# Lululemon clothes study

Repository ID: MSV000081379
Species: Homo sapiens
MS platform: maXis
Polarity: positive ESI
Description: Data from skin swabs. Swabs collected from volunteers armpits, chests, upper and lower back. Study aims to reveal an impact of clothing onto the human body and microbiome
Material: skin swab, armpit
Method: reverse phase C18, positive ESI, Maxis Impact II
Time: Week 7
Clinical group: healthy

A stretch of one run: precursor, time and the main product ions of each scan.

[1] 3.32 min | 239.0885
mass_to_charge = np.array([131.0046, 138.9841, 186.0611, 221.1362, 223.0980, 229.0988, 237.2452, 239.0902])
h = np.array([9, 10, 15, 7, 6, 13, 4, 100])

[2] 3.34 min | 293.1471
mass_to_charge = np.array([83.0886, 85.0278, 88.0379, 93.0669, 107.0831, 125.0961, 144.0441, 144.0656, 162.0224, 176.1220, 179.0485, 181.1230, 209.1204, 214.0902, 227.0384, 235.1576, 238.0370, 253.1117])
h = np.array([34, 33, 32, 30, 41, 36, 36, 33, 100, 42, 90, 31, 42, 54, 34, 32, 31, 34])

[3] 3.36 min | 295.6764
mass_to_charge = np.array([76.0241, 76.0451, 83.0856, 85.0283, 95.0846, 96.0880, 107.0822, 116.0169, 144.0090, 151.1132, 162.0210, 163.0247, 164.0155, 179.0484, 181.0462, 253.1430, 258.1704, 276.9243])
h = np.array([16, 8, 20, 11, 12, 8, 8, 12, 12, 12, 73, 9, 12, 100, 13, 19, 16, 9])

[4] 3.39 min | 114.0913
mass_to_charge = np.array([114.0908])
h = np.array([100])

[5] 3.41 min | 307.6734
mass_to_charge = np.array([85.0281, 112.0803, 116.0155, 117.0918, 133.1007, 145.0610, 161.0964, 162.0216, 175.1481, 177.0350, 179.0486, 180.0900, 200.1078, 208.0591, 267.0197, 300.0562, 300.1769, 304.7695])
h = np.array([30, 30, 50, 32, 30, 61, 30, 100, 28, 27, 35, 28, 36, 30, 36, 38, 32, 30])

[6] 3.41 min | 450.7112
mass_to_charge = np.array([104.1062, 110.0738, 121.0394, 125.0961, 139.0544, 154.0696, 184.0345, 184.0733, 205.1366, 210.1238, 223.1454, 233.0643, 296.1228, 301.1472, 315.1401, 390.1944, 405.1764, 450.7162])
h = np.array([28, 11, 22, 14, 11, 11, 12, 90, 12, 12, 11, 11, 13, 14, 12, 13, 11, 100])

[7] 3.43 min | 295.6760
mass_to_charge = np.array([85.0271, 98.1017, 116.0172, 143.0184, 151.1130, 162.0217, 162.1161, 163.0244, 163.1158, 164.0205, 178.8923, 179.0490, 180.0502, 198.1495, 211.0734, 254.1475, 258.1674, 265.1037])
h = np.array([22, 9, 9, 9, 10, 87, 12, 15, 16, 10, 9, 100, 23, 9, 10, 10, 22, 10])

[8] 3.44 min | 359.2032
mass_to_charge = np.array([93.0729, 104.0271, 138.9725, 155.0329, 199.1824, 206.1508, 224.1763, 231.1018, 232.0747, 255.1186, 269.9210, 311.1655, 321.2043, 349.1666, 357.0776, 357.1754, 357.2322, 359.2078])
h = np.array([20, 20, 15, 14, 12, 15, 12, 17, 12, 14, 12, 16, 13, 15, 13, 14, 12, 100])

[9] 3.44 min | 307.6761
mass_to_charge = np.array([76.0227, 85.0301, 99.0587, 99.0785, 108.0429, 109.1016, 119.0773, 133.1010, 135.1189, 144.0443, 145.0637, 154.1020, 162.0242, 177.0380, 179.0490, 221.0446, 282.1749, 307.6765])
h = np.array([56, 81, 39, 34, 40, 34, 39, 34, 54, 33, 56, 35, 100, 37, 97, 36, 37, 38])

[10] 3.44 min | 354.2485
mass_to_charge = np.array([99.0448, 103.0736, 105.0717, 107.0900, 135.1189, 147.1055, 180.1010, 181.1260, 193.1221, 211.1357, 212.1353, 224.1733, 240.0728, 253.1693, 283.1536, 293.0334, 307.2016, 352.2244])
h = np.array([56, 52, 59, 50, 57, 48, 50, 57, 100, 85, 54, 59, 54, 48, 52, 52, 48, 70])

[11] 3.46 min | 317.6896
mass_to_charge = np.array([83.0887, 93.0785, 118.0138, 124.1114, 143.0706, 145.0474, 147.0770, 155.1468, 162.0231, 171.1312, 179.0499, 195.0432, 210.8867, 225.0953, 281.1662, 300.2116, 302.1920, 316.1274])
h = np.array([48, 55, 78, 52, 67, 100, 93, 57, 95, 53, 74, 50, 52, 52, 57, 53, 55, 55])

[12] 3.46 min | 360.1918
mass_to_charge = np.array([119.1197, 121.0993, 122.0311, 123.0868, 141.0898, 167.0629, 192.0465, 206.1820, 240.1218, 249.1544, 261.0593, 266.1810, 278.2120, 340.1711, 342.1853, 344.1821, 358.2614, 360.1948])
h = np.array([7, 9, 10, 9, 7, 7, 10, 10, 8, 7, 8, 8, 10, 9, 36, 21, 16, 100])

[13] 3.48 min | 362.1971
mass_to_charge = np.array([95.0859, 122.0264, 123.0816, 139.0753, 141.0921, 142.0930, 156.0681, 159.1030, 167.0805, 177.1592, 205.1572, 223.1655, 284.1251, 342.1853, 344.1799, 348.1649, 360.1934, 362.1939])
h = np.array([18, 69, 29, 13, 51, 14, 12, 20, 12, 16, 13, 15, 18, 13, 14, 14, 86, 100])

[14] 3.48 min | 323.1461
mass_to_charge = np.array([96.0470, 163.1144, 168.0989, 177.0214, 178.9875, 203.0479, 209.0682, 213.1102, 219.0674, 225.1067, 250.0505, 251.1255, 269.1255, 303.0573, 306.8689, 319.0936, 321.0782, 323.1478])
h = np.array([9, 8, 7, 8, 10, 8, 11, 8, 7, 11, 8, 8, 8, 8, 8, 11, 8, 100])

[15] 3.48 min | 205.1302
mass_to_charge = np.array([105.0345, 109.0979, 141.0811, 146.1066, 151.0096, 170.9588, 185.0622, 186.9362, 188.9839, 205.1295])
h = np.array([12, 22, 23, 16, 24, 12, 18, 11, 16, 100])

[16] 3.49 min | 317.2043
mass_to_charge = np.array([86.0349, 94.0781, 95.0833, 107.0456, 116.0080, 133.0499, 135.1184, 162.0215, 165.0224, 167.0902, 171.0969, 175.0872, 184.0747, 205.0620, 211.1234, 227.1460, 286.1529, 305.1340])
h = np.array([58, 56, 52, 100, 50, 60, 58, 65, 52, 56, 58, 52, 65, 63, 65, 62, 77, 58])

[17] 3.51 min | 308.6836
mass_to_charge = np.array([83.0853, 85.0274, 116.0157, 142.1238, 147.1170, 156.0756, 157.0573, 162.0217, 162.1240, 179.0467, 209.1460, 222.1495, 241.1438, 250.1741, 286.1995, 288.1609, 307.0977, 307.1654])
h = np.array([37, 26, 28, 33, 31, 25, 30, 92, 25, 88, 32, 26, 29, 28, 26, 35, 31, 100])

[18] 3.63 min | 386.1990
mass_to_charge = np.array([107.0871, 109.1055, 117.0660, 122.0281, 131.9843, 147.1125, 159.1185, 167.0835, 180.1088, 187.1445, 229.1578, 247.1692, 248.1682, 249.1801, 272.0959, 370.2061, 375.9362, 386.1992])
h = np.array([19, 21, 21, 50, 19, 18, 17, 17, 17, 25, 57, 50, 32, 19, 52, 33, 18, 100])

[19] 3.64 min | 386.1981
mass_to_charge = np.array([93.0648, 107.0868, 122.0565, 123.0309, 141.1262, 151.0734, 167.1077, 179.1064, 188.1555, 189.1662, 222.1557, 247.1702, 249.1575, 249.1846, 256.8895, 272.0923, 370.2030, 386.1987])
h = np.array([34, 55, 34, 35, 35, 37, 53, 34, 45, 40, 34, 49, 35, 71, 34, 76, 40, 100])

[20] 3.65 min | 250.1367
mass_to_charge = np.array([106.0392, 115.1090, 157.1199, 176.1483, 177.1620, 182.9957, 191.0733, 193.9580, 203.0198, 209.1548, 209.9562, 216.0626, 227.0983, 235.0078, 240.1043, 247.1056, 250.1354])
h = np.array([24, 17, 15, 9, 12, 11, 14, 15, 9, 13, 8, 12, 11, 11, 13, 25, 100])

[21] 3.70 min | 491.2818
mass_to_charge = np.array([97.0097, 145.0639, 155.1069, 207.0949, 249.1195, 255.1497, 273.1132, 277.2160, 322.1535, 326.0830, 334.9967, 346.0134, 403.4462, 436.1310, 445.0260, 474.2701, 489.3273, 491.2822])
h = np.array([24, 22, 18, 15, 16, 24, 17, 16, 17, 15, 15, 16, 17, 17, 21, 23, 18, 100])

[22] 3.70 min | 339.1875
mass_to_charge = np.array([99.0802, 104.1020, 151.0489, 169.0558, 178.0671, 183.0496, 184.0749, 205.1193, 229.1466, 264.9149, 274.1377, 294.1656, 302.9814, 332.1270, 335.0551, 337.1013, 337.1939, 339.1863])
h = np.array([15, 20, 17, 15, 14, 12, 18, 15, 16, 17, 14, 13, 16, 15, 12, 43, 13, 100])

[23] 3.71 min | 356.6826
mass_to_charge = np.array([83.0887, 99.0803, 104.1051, 109.1023, 117.0164, 123.0818, 135.1163, 139.1132, 144.0100, 162.0229, 167.1015, 167.1402, 179.0481, 182.0569, 184.0739, 258.0817, 258.1144, 350.1677])
h = np.array([9, 9, 16, 9, 9, 8, 10, 10, 13, 36, 10, 11, 61, 9, 100, 9, 10, 9])

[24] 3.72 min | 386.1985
mass_to_charge = np.array([89.0630, 97.0648, 117.0917, 122.0257, 129.0968, 169.0974, 184.0832, 188.1557, 229.1625, 231.1802, 247.1692, 248.1695, 249.1795, 299.9044, 322.0145, 339.1139, 350.2012, 386.1968])
h = np.array([26, 38, 22, 35, 31, 22, 27, 22, 50, 28, 100, 22, 22, 23, 28, 23, 25, 62])

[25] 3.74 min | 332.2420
mass_to_charge = np.array([85.0277, 95.0874, 97.0726, 108.0461, 117.0551, 121.0400, 144.0178, 162.0178, 173.1220, 201.0244, 221.1182, 224.1341, 267.1173, 292.9511, 303.1585, 304.1510, 323.1626, 332.2443])
h = np.array([15, 11, 10, 10, 9, 9, 9, 21, 10, 11, 11, 9, 15, 10, 14, 9, 13, 100])

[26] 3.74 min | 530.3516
mass_to_charge = np.array([103.0825, 117.0810, 147.0835, 147.1008, 162.0178, 183.1010, 214.0390, 267.1564, 291.1949, 304.0989, 358.1201, 361.1527, 394.1802, 415.1544, 503.9104, 513.3266, 514.3291, 530.3539])
h = np.array([15, 9, 12, 24, 10, 12, 11, 11, 11, 11, 15, 11, 11, 11, 13, 25, 13, 100])

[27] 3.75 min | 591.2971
mass_to_charge = np.array([123.0796, 169.0429, 181.0560, 244.1564, 305.1694, 307.1766, 338.1134, 354.9276, 359.8633, 440.1079, 452.0657, 464.2394, 511.1380, 521.0912, 532.2724, 534.2751, 589.3295, 591.3000])
h = np.array([4, 4, 4, 4, 4, 5, 4, 4, 4, 5, 4, 4, 6, 4, 7, 5, 8, 100])

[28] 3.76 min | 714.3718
mass_to_charge = np.array([103.0359, 104.1059, 125.0012, 179.1369, 184.0739, 185.0741, 253.1773, 258.1055, 273.2210, 285.1333, 335.2608, 337.2676, 436.2492, 607.1069, 617.1977, 696.3552, 712.3633, 714.3742])
h = np.array([5, 46, 5, 8, 62, 9, 7, 11, 8, 5, 7, 6, 7, 6, 6, 10, 16, 100])

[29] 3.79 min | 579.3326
mass_to_charge = np.array([185.0812, 240.1952, 261.0135, 271.1647, 273.2181, 359.6850, 376.6691, 421.0825, 427.9964, 436.2635, 461.1841, 509.9985, 516.7985, 537.2849, 545.2065, 576.3829, 577.8305, 579.3339])
h = np.array([2, 2, 3, 3, 3, 3, 3, 2, 2, 3, 3, 3, 3, 9, 3, 3, 3, 100])

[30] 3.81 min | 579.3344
mass_to_charge = np.array([225.0826, 238.1777, 245.0621, 255.2103, 266.1021, 267.1622, 327.1548, 337.1135, 342.1856, 361.9848, 363.1755, 364.2199, 370.8054, 397.2057, 537.2849, 538.2922, 576.1797, 579.3337])
h = np.array([11, 8, 9, 14, 8, 9, 10, 9, 11, 11, 10, 9, 9, 10, 13, 13, 9, 100])

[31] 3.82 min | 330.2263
mass_to_charge = np.array([85.0303, 86.0330, 93.0648, 95.0658, 101.0942, 104.1000, 122.0319, 124.9978, 149.0604, 179.1366, 184.0500, 184.0726, 185.0892, 209.1198, 226.0696, 258.1107, 269.1253, 330.2275])
h = np.array([15, 12, 12, 10, 10, 10, 10, 10, 15, 11, 18, 20, 17, 11, 10, 10, 12, 100])

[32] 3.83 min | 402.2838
mass_to_charge = np.array([85.0239, 97.0627, 122.0301, 144.1037, 145.0520, 151.1150, 163.0281, 163.1466, 177.1663, 199.1454, 227.1763, 273.0704, 301.0606, 308.1264, 317.1617, 326.0434, 400.2890, 402.2860])
h = np.array([6, 7, 7, 7, 8, 8, 7, 9, 7, 7, 7, 9, 7, 7, 7, 7, 7, 100])

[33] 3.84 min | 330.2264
mass_to_charge = np.array([83.0823, 95.0854, 104.1090, 106.1110, 122.0277, 137.1307, 184.0209, 184.0718, 205.0879, 209.1203, 231.0225, 252.1430, 258.1065, 269.0834, 269.1781, 279.2290, 313.1843, 330.2285])
h = np.array([43, 21, 60, 21, 100, 38, 22, 35, 21, 21, 27, 21, 62, 21, 25, 25, 25, 47])

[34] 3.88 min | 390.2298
mass_to_charge = np.array([121.1011, 122.0259, 122.0568, 123.1169, 133.1027, 149.0956, 151.1119, 167.1053, 169.1197, 171.1264, 249.1819, 251.2011, 364.2200, 372.2148, 373.2323, 388.2133, 388.6808, 390.2260])
h = np.array([23, 86, 23, 34, 56, 49, 56, 31, 48, 23, 39, 88, 23, 25, 37, 34, 28, 100])

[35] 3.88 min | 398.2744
mass_to_charge = np.array([97.0979, 99.0444, 103.0737, 104.0798, 122.1157, 134.0855, 147.0984, 161.1188, 191.1280, 193.0795, 223.1805, 223.9249, 243.1176, 277.0664, 327.1550, 365.1784, 379.1621, 398.2706])
h = np.array([20, 21, 43, 25, 19, 21, 28, 23, 24, 17, 25, 17, 32, 17, 20, 19, 19, 100])

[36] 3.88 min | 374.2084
mass_to_charge = np.array([91.0566, 175.1451, 184.0724, 195.1577, 196.1242, 198.0898, 206.1480, 212.0938, 238.1778, 245.1494, 287.0900, 309.0915, 311.1747, 342.1935, 372.2774, 372.3082, 372.6639, 374.2081])
h = np.array([9, 8, 8, 8, 8, 10, 8, 8, 8, 9, 8, 9, 9, 9, 20, 8, 8, 100])

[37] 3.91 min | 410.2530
mass_to_charge = np.array([81.0320, 122.0455, 125.0603, 127.0907, 143.1061, 157.0999, 203.1418, 209.1202, 213.1133, 235.1024, 269.1323, 273.1756, 290.1817, 292.1673, 324.9260, 352.8630, 387.4752, 410.2559])
h = np.array([23, 23, 24, 23, 33, 26, 25, 38, 23, 26, 24, 24, 23, 29, 27, 27, 33, 100])

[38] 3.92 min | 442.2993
mass_to_charge = np.array([103.0746, 104.0787, 107.0853, 147.1029, 148.1065, 149.0994, 161.1163, 162.0235, 167.1011, 179.0275, 179.0490, 193.1210, 255.0666, 289.0776, 416.1522, 425.1236, 427.1675, 442.3016])
h = np.array([29, 10, 6, 12, 11, 9, 6, 7, 9, 6, 22, 6, 8, 7, 7, 6, 6, 100])

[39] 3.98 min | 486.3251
mass_to_charge = np.array([85.0680, 103.0745, 133.0818, 147.1003, 175.1006, 175.1322, 177.1064, 208.9677, 311.1753, 407.1204, 425.1248, 425.1673, 443.1414, 461.1440, 483.2977, 484.1640, 484.2152, 486.3303])
h = np.array([7, 27, 7, 29, 9, 9, 9, 7, 7, 9, 7, 8, 12, 8, 8, 12, 7, 100])

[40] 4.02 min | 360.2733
mass_to_charge = np.array([85.0314, 98.9892, 116.0203, 129.0742, 162.0217, 181.1589, 199.1428, 214.1761, 231.1439, 258.1842, 273.1464, 285.9481, 309.0924, 318.1524, 327.2228, 345.1920, 358.2526, 360.2769])
h = np.array([10, 11, 13, 14, 16, 20, 9, 10, 13, 10, 13, 11, 13, 12, 11, 12, 15, 100])

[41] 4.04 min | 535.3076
mass_to_charge = np.array([104.1094, 169.0910, 184.0724, 199.0950, 230.1216, 246.1114, 253.1913, 273.1299, 291.1542, 323.0946, 419.2281, 433.2458, 449.2417, 478.2822, 515.0853, 521.1868, 522.6245, 535.3091])
h = np.array([3, 3, 2, 2, 2, 2, 2, 2, 3, 3, 3, 4, 3, 2, 2, 2, 3, 100])

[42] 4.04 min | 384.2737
mass_to_charge = np.array([97.0711, 107.0486, 114.0964, 116.0147, 123.0818, 125.0048, 144.0959, 163.1508, 164.1490, 171.0842, 174.1271, 179.0527, 180.0446, 184.0746, 187.1482, 382.2326, 382.2592, 384.2745])
h = np.array([8, 7, 6, 13, 7, 8, 8, 10, 7, 7, 7, 9, 8, 17, 11, 7, 14, 100])

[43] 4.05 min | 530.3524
mass_to_charge = np.array([81.0716, 103.0623, 103.0770, 104.1122, 117.0875, 133.1053, 184.0795, 186.1859, 193.0828, 199.0894, 246.2520, 261.1139, 283.1062, 480.2601, 499.3299, 512.1607, 528.1752, 530.3546])
h = np.array([14, 15, 26, 14, 12, 12, 16, 14, 14, 17, 13, 13, 15, 13, 15, 15, 13, 100])

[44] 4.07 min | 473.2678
mass_to_charge = np.array([102.0400, 107.0858, 116.0074, 162.0217, 163.0260, 179.0494, 195.1376, 239.0938, 248.1717, 256.1632, 277.2150, 278.2237, 359.1626, 360.1689, 471.1643, 471.2515, 471.3115, 473.2698])
h = np.array([16, 21, 15, 47, 22, 85, 24, 19, 14, 21, 28, 14, 60, 17, 18, 36, 33, 100])

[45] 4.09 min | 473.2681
mass_to_charge = np.array([116.0162, 135.1179, 162.0231, 175.1483, 177.1290, 179.0495, 180.0498, 181.0463, 195.1388, 196.1421, 259.2189, 277.2178, 359.1636, 470.3140, 471.1638, 471.2581, 471.3127, 473.2678])
h = np.array([6, 9, 15, 6, 11, 100, 6, 6, 21, 6, 8, 14, 9, 11, 20, 7, 6, 45])

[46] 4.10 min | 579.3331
mass_to_charge = np.array([167.0759, 176.1089, 183.0983, 220.1333, 229.1125, 243.1235, 249.1042, 255.1978, 265.2039, 271.1425, 325.1636, 389.2224, 390.2209, 401.2498, 517.8917, 521.2904, 546.2596, 579.3365])
h = np.array([5, 5, 5, 5, 6, 7, 5, 5, 5, 6, 7, 7, 4, 4, 5, 8, 6, 100])

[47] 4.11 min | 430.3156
mass_to_charge = np.array([85.0296, 95.0857, 111.0472, 113.0629, 142.9372, 144.1002, 145.0504, 155.0701, 173.0811, 191.1615, 191.1826, 217.1056, 221.0850, 227.1253, 255.2136, 345.1601, 389.1790, 430.3166])
h = np.array([4, 8, 4, 3, 5, 5, 5, 22, 7, 3, 5, 8, 3, 4, 3, 3, 7, 100])

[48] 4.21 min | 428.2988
mass_to_charge = np.array([85.0277, 97.0570, 119.0785, 142.9397, 144.0992, 145.0618, 189.1570, 204.1084, 211.1356, 214.1499, 229.0777, 250.8423, 255.2114, 322.1148, 373.2767, 409.8038, 421.4516, 428.3014])
h = np.array([8, 11, 9, 8, 9, 9, 7, 10, 8, 8, 12, 14, 10, 9, 8, 9, 8, 100])

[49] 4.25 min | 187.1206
mass_to_charge = np.array([95.0853, 167.1836, 187.1204])
h = np.array([6, 11, 100])

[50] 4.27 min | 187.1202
mass_to_charge = np.array([109.1086, 137.0795, 142.1028, 175.1008, 187.1225])
h = np.array([23, 13, 13, 14, 100])

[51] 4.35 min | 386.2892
mass_to_charge = np.array([99.0784, 122.1007, 145.1025, 157.0477, 159.0958, 166.1607, 179.1743, 182.0973, 207.1723, 225.1838, 243.1976, 263.0860, 282.1421, 282.2458, 350.2014, 358.1529, 384.2807, 386.2913])
h = np.array([4, 4, 5, 4, 4, 4, 4, 4, 6, 6, 7, 5, 6, 4, 5, 4, 12, 100])

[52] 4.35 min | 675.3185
mass_to_charge = np.array([85.0663, 134.0906, 197.1581, 207.0981, 233.0584, 276.1299, 285.1069, 315.2322, 319.0660, 327.0984, 357.1599, 377.1960, 388.2210, 399.2497, 443.2346, 472.9087, 627.2930, 675.3227])
h = np.array([11, 17, 13, 11, 14, 12, 11, 11, 12, 12, 12, 12, 11, 11, 14, 16, 11, 100])

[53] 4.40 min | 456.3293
mass_to_charge = np.array([85.0287, 95.0850, 122.1049, 139.1107, 163.1452, 178.0911, 183.1143, 189.1677, 251.1953, 292.1028, 327.2601, 356.3294, 360.0407, 372.2150, 378.2134, 453.9049, 454.3134, 456.3313])
h = np.array([23, 24, 18, 20, 21, 23, 17, 21, 19, 30, 26, 17, 26, 17, 19, 25, 28, 100])

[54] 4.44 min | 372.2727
mass_to_charge = np.array([85.0268, 95.0824, 96.0921, 109.1128, 168.0452, 169.1603, 197.1488, 202.1217, 204.0657, 223.9585, 225.0685, 255.2170, 279.2328, 280.2487, 291.1136, 313.2202, 355.1944, 372.2749])
h = np.array([19, 36, 17, 14, 21, 16, 25, 18, 15, 15, 14, 26, 21, 14, 16, 16, 18, 100])

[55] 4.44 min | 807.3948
mass_to_charge = np.array([119.0872, 227.1197, 235.0449, 240.2330, 277.0773, 302.9924, 322.1005, 363.0630, 368.3069, 492.1958, 531.2465, 550.2885, 662.0375, 722.3969, 751.0563, 755.4398, 756.7430, 807.3988])
h = np.array([18, 16, 19, 14, 17, 14, 16, 16, 16, 16, 16, 16, 19, 15, 21, 16, 16, 100])

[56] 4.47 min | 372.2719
mass_to_charge = np.array([85.0302, 123.0420, 131.0363, 143.0848, 161.1394, 162.1090, 177.1781, 213.2036, 220.9493, 226.0552, 261.1491, 296.2632, 297.2100, 353.1701, 354.1176, 357.2349, 370.2658, 372.2733])
h = np.array([28, 18, 17, 17, 21, 20, 17, 20, 18, 17, 18, 24, 19, 18, 20, 22, 18, 100])

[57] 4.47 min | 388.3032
mass_to_charge = np.array([85.0313, 162.0191, 182.0246, 189.1485, 196.1163, 212.2014, 213.2094, 271.0996, 293.9130, 311.2259, 311.2667, 316.8499, 320.9039, 370.1432, 371.2053, 386.2881, 386.7545, 388.3064])
h = np.array([8, 7, 6, 7, 6, 7, 10, 6, 6, 6, 8, 11, 7, 7, 8, 23, 9, 100])

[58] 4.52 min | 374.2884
mass_to_charge = np.array([85.0270, 86.0355, 121.0445, 121.0949, 145.0540, 146.0516, 175.1140, 207.1038, 219.0945, 219.1328, 219.1534, 228.9872, 312.1143, 322.2612, 354.2116, 355.6560, 372.2450, 374.2909])
h = np.array([7, 9, 6, 7, 8, 6, 6, 6, 7, 6, 7, 8, 7, 6, 6, 6, 12, 100])

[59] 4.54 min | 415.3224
mass_to_charge = np.array([85.0269, 94.0273, 101.0524, 109.0544, 131.0887, 157.0450, 158.0599, 162.0202, 213.1221, 225.1069, 230.9317, 236.1418, 318.0739, 367.0423, 378.1320, 400.2844, 413.3054, 415.3266])
h = np.array([56, 28, 16, 18, 16, 16, 18, 19, 17, 20, 17, 16, 19, 20, 18, 17, 56, 100])

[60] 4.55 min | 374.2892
mass_to_charge = np.array([85.0273, 103.0401, 143.1063, 144.1052, 145.0501, 169.0922, 171.1728, 175.0507, 177.1632, 195.1777, 204.1281, 297.2074, 298.2080, 358.9082, 372.2032, 372.2474, 372.2805, 374.2908])
h = np.array([13, 2, 2, 3, 3, 2, 2, 2, 3, 4, 4, 8, 2, 2, 3, 8, 5, 100])

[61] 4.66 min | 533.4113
mass_to_charge = np.array([165.1582, 187.0317, 240.2325, 254.1041, 295.1877, 332.2177, 355.2676, 356.2717, 362.2643, 362.7639, 363.2733, 365.2699, 381.2418, 399.2490, 400.2596, 484.2998, 489.1598, 533.4137])
h = np.array([23, 23, 100, 22, 36, 27, 26, 25, 22, 25, 32, 23, 86, 33, 26, 27, 22, 75])

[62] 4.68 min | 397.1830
mass_to_charge = np.array([158.8321, 175.1508, 180.1327, 187.1491, 189.0747, 209.1348, 218.1286, 235.1668, 238.9874, 273.1595, 294.2478, 296.2599, 303.1169, 305.2564, 311.1509, 365.2821, 385.6628, 397.1865])
h = np.array([19, 20, 17, 19, 18, 20, 20, 20, 17, 17, 25, 25, 18, 26, 20, 20, 30, 100])

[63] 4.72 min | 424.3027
mass_to_charge = np.array([118.0440, 118.0765, 147.0617, 173.1430, 217.1977, 217.2471, 223.0621, 237.2266, 271.1620, 325.9682, 329.8303, 338.0584, 346.2397, 366.2952, 385.1349, 387.2052, 409.8316, 424.3062])
h = np.array([24, 23, 21, 22, 38, 21, 26, 23, 22, 22, 22, 22, 24, 28, 25, 24, 24, 100])

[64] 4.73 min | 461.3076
mass_to_charge = np.array([135.1163, 139.0474, 142.9372, 182.1214, 238.9320, 239.0582, 245.1344, 253.1403, 268.1501, 285.1841, 350.2161, 355.2316, 392.6516, 400.1652, 424.2358, 450.0397, 459.2754, 461.3099])
h = np.array([14, 13, 16, 12, 14, 16, 16, 14, 15, 14, 16, 13, 14, 13, 19, 13, 13, 100])

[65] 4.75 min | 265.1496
mass_to_charge = np.array([107.0918, 123.1193, 131.9937, 133.0653, 159.1133, 204.0967, 207.1122, 212.1377, 215.1446, 217.1208, 218.1226, 221.0707, 225.1489, 226.1422, 232.0984, 245.1406, 254.1432, 256.1369])
h = np.array([42, 32, 42, 36, 37, 34, 37, 33, 36, 36, 59, 37, 33, 49, 33, 73, 100, 33])

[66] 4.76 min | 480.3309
mass_to_charge = np.array([85.0304, 85.0570, 91.0625, 99.0798, 125.0983, 144.0938, 145.0535, 159.1132, 161.1039, 239.1812, 262.1057, 273.1856, 289.1428, 290.0846, 328.2139, 462.3445, 478.2630, 480.3328])
h = np.array([9, 4, 4, 9, 5, 4, 10, 4, 5, 4, 4, 4, 5, 4, 4, 4, 5, 100])

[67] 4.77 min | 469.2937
mass_to_charge = np.array([89.0636, 109.0981, 146.9940, 149.1313, 159.1183, 161.0989, 167.0113, 198.0565, 202.1666, 227.1884, 236.2061, 243.1087, 338.2853, 339.2609, 414.3033, 432.3130, 450.2761, 467.2130])
h = np.array([56, 54, 56, 51, 59, 51, 51, 56, 61, 49, 51, 62, 51, 52, 93, 100, 54, 59])

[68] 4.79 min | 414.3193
mass_to_charge = np.array([85.0277, 94.0764, 95.0621, 99.0446, 104.0200, 120.0932, 122.0940, 144.1013, 147.0955, 147.1197, 214.1673, 251.2018, 273.1233, 293.1509, 294.1405, 310.1621, 412.3102, 414.3232])
h = np.array([18, 18, 16, 17, 14, 20, 15, 17, 14, 53, 14, 21, 14, 24, 24, 16, 18, 100])

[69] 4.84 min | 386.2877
mass_to_charge = np.array([95.0833, 123.1169, 144.0988, 145.0491, 147.1146, 155.0770, 172.0751, 207.1663, 217.0764, 239.1255, 283.2430, 284.2600, 297.1580, 329.1971, 367.1411, 384.2738, 384.3033, 386.2899])
h = np.array([8, 7, 8, 7, 7, 11, 7, 7, 7, 8, 9, 8, 10, 8, 7, 7, 8, 100])

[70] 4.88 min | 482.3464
mass_to_charge = np.array([85.0322, 86.0295, 98.1053, 99.0764, 105.0775, 131.0900, 144.1031, 145.0471, 146.1115, 183.0792, 244.2152, 261.1939, 348.1837, 398.8670, 436.7590, 480.2979, 480.3275, 482.3472])
h = np.array([8, 7, 8, 7, 8, 7, 7, 7, 8, 7, 7, 7, 11, 7, 8, 8, 16, 100])

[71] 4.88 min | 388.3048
mass_to_charge = np.array([85.0295, 120.0821, 139.1130, 144.1060, 145.0231, 154.1337, 155.9861, 191.1888, 193.0465, 227.1312, 284.2577, 285.2610, 311.2210, 312.9129, 316.8283, 319.3038, 386.2952, 388.3063])
h = np.array([11, 7, 6, 6, 7, 6, 7, 7, 5, 5, 5, 5, 5, 5, 5, 5, 13, 100])

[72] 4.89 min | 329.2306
mass_to_charge = np.array([98.9850, 113.0627, 129.0650, 149.1312, 165.0942, 235.0199, 235.1237, 243.1085, 250.9963, 253.1083, 266.2519, 270.1133, 282.1917, 301.1953, 308.8958, 314.1541, 315.1008, 329.2302])
h = np.array([9, 8, 9, 7, 10, 10, 9, 7, 9, 7, 10, 7, 15, 12, 12, 7, 9, 100])

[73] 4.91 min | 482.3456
mass_to_charge = np.array([161.1339, 182.0779, 194.9601, 204.1276, 212.0966, 213.0490, 243.2076, 253.1333, 254.2434, 258.9904, 269.1188, 318.8693, 336.1416, 436.2008, 465.2041, 479.2293, 480.2239, 482.3473])
h = np.array([19, 17, 17, 19, 19, 15, 15, 23, 21, 16, 19, 16, 27, 17, 16, 17, 44, 100])

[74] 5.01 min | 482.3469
mass_to_charge = np.array([102.0117, 171.1193, 178.0567, 213.1543, 247.0715, 256.0606, 273.2682, 287.1127, 296.8670, 341.8590, 346.1621, 381.3146, 402.8749, 435.2253, 465.4547, 467.1233, 480.2864, 482.3496])
h = np.array([16, 20, 20, 22, 19, 16, 18, 22, 18, 18, 19, 17, 17, 21, 18, 17, 28, 100])
